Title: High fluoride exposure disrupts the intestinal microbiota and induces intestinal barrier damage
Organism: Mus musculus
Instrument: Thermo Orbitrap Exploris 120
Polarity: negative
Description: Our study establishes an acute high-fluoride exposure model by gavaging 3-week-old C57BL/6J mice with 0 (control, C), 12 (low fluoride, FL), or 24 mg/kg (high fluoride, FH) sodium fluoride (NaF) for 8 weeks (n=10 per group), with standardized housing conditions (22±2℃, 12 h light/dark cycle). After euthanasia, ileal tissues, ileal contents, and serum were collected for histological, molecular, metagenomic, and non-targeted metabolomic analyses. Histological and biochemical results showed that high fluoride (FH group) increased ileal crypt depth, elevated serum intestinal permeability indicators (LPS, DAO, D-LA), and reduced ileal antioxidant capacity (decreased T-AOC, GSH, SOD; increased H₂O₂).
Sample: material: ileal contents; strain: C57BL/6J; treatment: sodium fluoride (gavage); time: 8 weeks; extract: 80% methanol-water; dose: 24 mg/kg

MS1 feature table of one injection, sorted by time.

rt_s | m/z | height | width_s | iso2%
31 | 728.879 | 1.4e6 | 2 | -
31 | 376.909 | 1.1e6 | 3 | -
31 | 558.910 | 1.1e6 | 2 | -
31 | 702.884 | 7.5e5 | 2 | -
31 | 560.909 | 7.2e5 | 2 | 28
31 | 559.910 | 7.0e5 | 2 | -
31 | 731.379 | 5.9e5 | 2 | -
31 | 732.380 | 4.8e5 | 1 | -
31 | 644.894 | 4.7e5 | 2 | 49
31 | 959.836 | 4.5e5 | 2 | -
31 | 672.390 | 4.4e5 | 1 | -
31 | 786.869 | 4.1e5 | 2 | -
31 | 392.886 | 3.9e5 | 3 | -
31 | 587.905 | 2.3e6 | 2 | -
31 | 730.878 | 2.0e6 | 2 | 43
31 | 729.880 | 1.4e6 | 2 | -
31 | 745.857 | 8.4e5 | 2 | -
31 | 306.907 | 8.1e5 | 3 | -
31 | 672.889 | 7.7e5 | 2 | -
31 | 603.880 | 7.5e5 | 2 | -
31 | 844.859 | 7.2e5 | 2 | 52
31 | 377.910 | 5.8e5 | 3 | -
31 | 358.943 | 5.7e5 | 2 | -
31 | 843.860 | 5.3e5 | 2 | -
31 | 700.884 | 4.5e5 | 2 | -
31 | 860.835 | 4.2e5 | 2 | -
31 | 545.411 | 4.1e5 | 1 | -
31 | 660.392 | 4.1e5 | 2 | -
31 | 540.898 | 4.0e5 | 2 | -
31 | 434.866 | 4.0e5 | 2 | -
31 | 506.871 | 3.9e5 | 3 | -
32 | 244.963 | 1.7e6 | 3 | 31
32 | 602.879 | 1.1e6 | 2 | -
32 | 604.879 | 9.8e5 | 2 | -
32 | 744.856 | 8.0e5 | 2 | -
32 | 738.868 | 8.0e5 | 2 | -
32 | 682.378 | 7.5e5 | 1 | -
32 | 632.875 | 6.7e5 | 2 | -
32 | 520.891 | 6.3e5 | 2 | -
32 | 730.379 | 6.1e5 | 2 | -
